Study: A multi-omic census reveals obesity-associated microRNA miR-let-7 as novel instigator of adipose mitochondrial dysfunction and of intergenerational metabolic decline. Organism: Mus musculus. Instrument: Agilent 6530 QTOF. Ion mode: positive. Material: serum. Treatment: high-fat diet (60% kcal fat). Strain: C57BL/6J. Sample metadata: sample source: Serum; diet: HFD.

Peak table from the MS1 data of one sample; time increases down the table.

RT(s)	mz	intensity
326	77.039	2.1e3
326	588.276	1.0e3
326	139.074	9.6e2
326	133.086	2.5e3
326	89.060	1.3e3
326	183.099	7.7e2
327	101.078	7.8e2
327	358.126	7.7e2
328	122.054	2.7e3
328	345.052	1.2e3
328	585.273	8.6e2
328	304.028	2.4e3
328	844.426	7.1e2
329	93.071	7.6e2
329	77.039	3.7e3
329	121.139	1.9e3
329	147.079	1.0e3
329	274.167	7.2e2
330	234.114	7.4e2
330	130.048	7.0e2
330	314.211	8.4e2
331	241.108	2.5e3
331	202.144	2.0e3
331	205.087	1.7e3
331	118.084	7.3e2
332	190.086	1.9e3
332	89.060	1.8e3
332	147.077	1.0e3
333	221.081	4.0e3
333	623.244	2.7e3
333	203.067	8.3e2
334	943.992	7.2e2
334	405.237	1.0e3
335	373.125	9.5e2
336	491.284	4.0e3
336	417.147	1.3e3
336	411.147	8.0e2
336	573.265	2.4e3
336	535.311	1.4e3
337	434.237	4.3e3
337	439.190	2.5e3
337	601.321	2.3e3
337	89.507	1.5e3
337	158.962	1.1e3
337	358.126	3.7e3
337	300.197	9.0e2
337	640.388	4.0e3
338	478.267	2.4e3
338	483.214	1.2e3
338	645.346	8.9e2
338	684.417	8.8e2
338	235.097	2.2e3
338	367.173	1.6e3
338	252.122	9.3e2
339	527.227	1.1e3
339	191.104	2.8e3
339	151.111	9.4e2
339	109.100	8.0e2
339	169.122	1.8e3
339	483.205	7.8e2
340	130.049	2.1e3
340	136.049	1.0e3
340	451.192	8.1e2
340	205.086	8.0e2
340	439.176	7.8e2
340	149.023	1.5e3
341	158.005	7.6e2
341	314.302	1.4e3
341	101.077	1.2e3
341	249.110	7.3e2
342	141.958	3.1e3
343	230.248	3.1e3
343	320.185	1.2e3
343	419.316	1.1e3
343	147.079	1.0e3
344	290.269	4.0e3
344	125.986	1.5e3
344	90.508	1.1e3
344	277.141	9.6e2
344	456.328	9.2e2
344	527.224	7.0e2
344	158.001	8.9e2
344	130.158	7.4e2
344	342.170	1.1e3
344	483.205	8.1e2
345	393.157	1.8e3
345	321.183	7.3e2
345	97.968	8.5e2
346	185.116	1.1e3
346	293.140	1.0e3
346	140.067	2.3e3
347	321.191	9.5e2
348	200.237	2.3e3
348	293.136	1.1e3
348	943.987	9.6e2
349	244.263	8.3e2
349	223.986	7.4e2
349	158.961	9.0e2
349	132.100	7.2e2
349	337.163	7.1e2
349	223.170	1.0e3
349	213.149	9.3e2
349	274.273	8.2e2
349	81.521	7.0e2
350	249.108	1.0e3
351	276.160	2.0e3
351	214.254	2.7e3
351	272.258	2.3e3
351	158.961	9.2e2
351	156.042	7.7e2
352	381.244	1.8e3
353	136.049	1.1e3
353	230.249	3.4e3
353	182.984	1.9e3
353	471.173	1.2e3
354	136.054	8.7e2
356	114.068	1.4e3
356	98.985	1.1e3
356	227.129	7.1e2
357	136.048	9.5e2
357	199.168	1.2e3
357	274.144	3.5e3
357	515.205	1.5e3
357	182.982	1.4e3
357	274.192	1.4e3
357	575.142	9.7e2
358	89.507	2.0e3
358	537.188	8.2e2
358	141.958	2.3e3
358	213.147	1.3e3
358	130.160	8.5e2
359	339.177	1.7e3
359	299.185	8.3e2
359	302.138	2.7e3
359	256.301	1.2e3
360	448.254	1.6e3
360	223.096	1.2e3
360	149.022	1.1e3
360	332.207	9.7e2
360	576.259	7.0e2
360	404.226	2.6e3
360	182.982	1.5e3
360	368.204	1.2e3
360	619.166	1.9e3
360	365.160	1.4e3
360	130.157	8.7e2
360	583.254	8.5e2
361	581.213	1.6e3
361	368.212	1.1e3
361	227.127	1.1e3
361	263.128	3.5e3
362	250.177	3.3e3
362	263.130	3.0e3
362	228.195	2.8e3
362	318.300	1.4e3
362	100.157	8.0e2
362	395.204	7.3e2
362	442.306	7.3e2
362	118.086	1.3e3
362	277.107	2.5e3
362	272.148	1.9e3
362	524.370	1.1e3
363	625.239	1.7e3
363	663.194	1.5e3
363	620.283	1.4e3
363	121.171	1.1e3
363	274.145	1.8e3
363	106.086	9.9e2
364	272.257	1.4e3
364	130.160	1.0e3
364	669.271	9.3e2
365	400.222	9.5e2
365	707.219	9.4e2
365	691.247	3.7e3
365	301.077	1.7e3
365	279.095	1.8e3
366	222.170	4.2e3
366	270.316	2.4e3
366	735.277	1.5e3
366	109.100	1.3e3
366	145.079	7.1e2
366	155.106	2.1e3
366	342.369	2.1e3
366	735.266	1.3e3
366	300.289	9.9e2
367	195.173	3.3e3
368	177.163	1.7e3
368	239.164	1.8e3
368	217.110	7.6e2
369	59.061	7.1e2
369	261.145	2.0e3
369	420.315	1.7e3
369	100.155	8.0e2
369	219.139	1.3e3
370	342.372	3.4e3
370	247.135	1.6e3
370	555.184	7.3e2
371	302.303	7.1e2
371	276.160	1.7e3
371	217.104	7.8e2
371	255.158	3.7e3
371	272.182	1.6e3
371	136.050	1.2e3
372	214.091	7.8e2
372	182.981	1.1e3
372	122.092	9.1e2
372	167.108	7.8e2
373	409.224	1.2e3
374	132.101	8.2e2
374	487.167	1.2e3
374	495.199	1.1e3
374	503.142	7.1e2
375	261.147	2.9e3
375	184.984	8.6e2
376	479.226	2.2e3
376	524.372	1.0e3
377	294.174	9.8e2
377	195.174	1.6e3
377	330.335	1.3e3
377	391.214	1.3e3
377	351.208	9.1e2
378	558.419	7.7e2
378	457.273	1.4e3
378	145.984	1.0e3
378	274.200	7.5e2
379	393.310	4.3e3
379	158.963	1.1e3
379	182.979	9.6e2
379	323.178	8.9e2
379	279.157	2.0e3
380	249.206	3.9e3
380	114.067	2.0e3
380	249.113	1.5e3
380	106.085	1.0e3
380	223.988	9.7e2
380	309.130	2.7e3
380	304.176	1.0e3
380	266.235	8.0e2
380	145.076	8.2e2
381	342.375	2.6e3
381	172.169	1.8e3
381	90.507	9.2e2
382	251.129	1.3e3
382	327.214	1.0e3
382	367.209	2.5e3
382	402.238	2.5e3
382	345.228	2.1e3
382	191.069	1.4e3
382	264.269	9.9e2
382	263.133	2.2e3
382	424.233	1.5e3
383	421.325	7.6e2
383	182.976	9.5e2
383	402.356	3.8e3
383	439.210	1.9e3
383	418.278	9.9e2
383	482.210	8.0e2
384	222.185	1.8e3
384	487.167	1.3e3
384	298.344	9.0e2
384	269.175	1.6e3
384	156.042	8.0e2
384	311.188	2.8e3
384	245.079	1.8e3
384	137.133	1.4e3
385	227.201	1.4e3
385	332.330	3.9e3
385	473.134	3.0e3
385	452.202	1.4e3
385	178.122	8.3e2
385	351.207	7.9e2
386	493.242	1.0e3
386	482.368	9.5e2
386	145.984	1.1e3
387	394.316	8.6e2
387	438.343	8.1e2
387	387.194	4.3e3
387	425.151	3.4e3
387	468.307	1.8e3
387	199.170	8.3e2
387	413.282	8.2e2
387	333.209	7.2e2
387	269.178	1.2e3
387	279.098	1.0e3
388	140.067	2.2e3
388	118.086	1.6e3
388	243.137	1.0e3
388	351.213	8.9e2
388	218.124	7.1e2
389	635.314	7.4e2
389	404.256	1.2e3
389	433.332	7.7e2
390	145.986	1.5e3
390	223.988	1.0e3
390	473.135	7.3e2
390	395.253	8.3e2
391	358.366	9.7e2
391	205.141	9.0e2
391	195.135	1.2e3
391	147.983	1.1e3
391	518.327	7.8e2
392	423.211	9.7e2
392	512.339	7.4e2
392	512.333	9.4e2
392	298.343	8.8e2
392	342.372	8.6e2
393	360.338	2.5e3
393	362.338	1.1e3
393	507.254	9.7e2
393	217.110	9.3e2
393	521.259	8.7e2
393	283.190	1.5e3
393	300.213	9.7e2
393	178.121	7.7e2
393	305.173	2.5e3
393	122.092	1.4e3
393	333.201	9.0e2
394	471.174	1.4e3
394	293.175	1.4e3
394	559.225	8.5e2
394	860.607	1.1e3
394	466.217	9.1e2
394	284.327	7.0e2
394	184.984	9.0e2
395	209.120	1.1e3
395	335.216	8.3e2
395	198.186	6.9e2
395	360.356	1.4e3
395	331.223	9.7e2
396	494.324	2.3e3
396	516.308	8.8e2
396	158.155	8.9e2
397	288.251	9.7e2
397	393.236	7.6e2
397	261.143	8.8e2
397	455.310	7.3e2
397	209.190	4.1e3
397	285.141	9.0e2
397	806.470	7.9e2
397	153.127	7.2e2
398	329.229	1.4e3
398	158.153	9.9e2
398	340.355	9.9e2
398	312.361	9.6e2
398	145.080	1.4e3
398	406.202	8.3e2
398	417.301	7.3e2
399	526.302	7.8e2
399	244.188	1.0e3
399	458.280	9.1e2
399	219.139	8.6e2
399	526.288	7.8e2
399	269.211	7.2e2
399	64.081	7.1e2
400	118.087	9.4e2
400	333.278	1.4e3
400	293.172	1.2e3
400	333.201	1.0e3
400	544.340	2.7e3
400	508.269	8.0e2
401	122.092	1.3e3
401	178.123	8.4e2
401	542.322	2.5e3
401	118.086	1.1e3
401	590.325	1.8e3
402	353.212	3.8e3
402	468.418	1.6e3
402	502.293	1.4e3
402	135.116	1.0e3
402	297.242	2.2e3
402	275.167	1.3e3
402	487.180	1.2e3
402	127.075	8.0e2
403	478.294	2.2e3
403	351.212	1.0e3
403	458.271	8.7e2
403	381.261	2.7e3
403	376.305	2.2e3
403	170.096	1.9e3
403	226.951	8.5e2
403	145.113	8.3e2
404	145.076	1.5e3
404	321.239	8.8e2
404	443.305	8.3e2
404	397.234	8.3e2
404	205.153	7.4e2
404	395.256	1.4e3
404	1035.749	8.3e2
405	1034.750	1.4e3
405	486.191	8.1e2
405	634.313	7.2e2
405	121.137	2.2e3
405	285.207	1.9e3
405	399.358	1.5e3
405	293.175	1.4e3
405	217.106	1.1e3
405	147.078	9.7e2
405	899.441	8.5e2
405	864.507	7.3e2
406	323.164	2.0e3
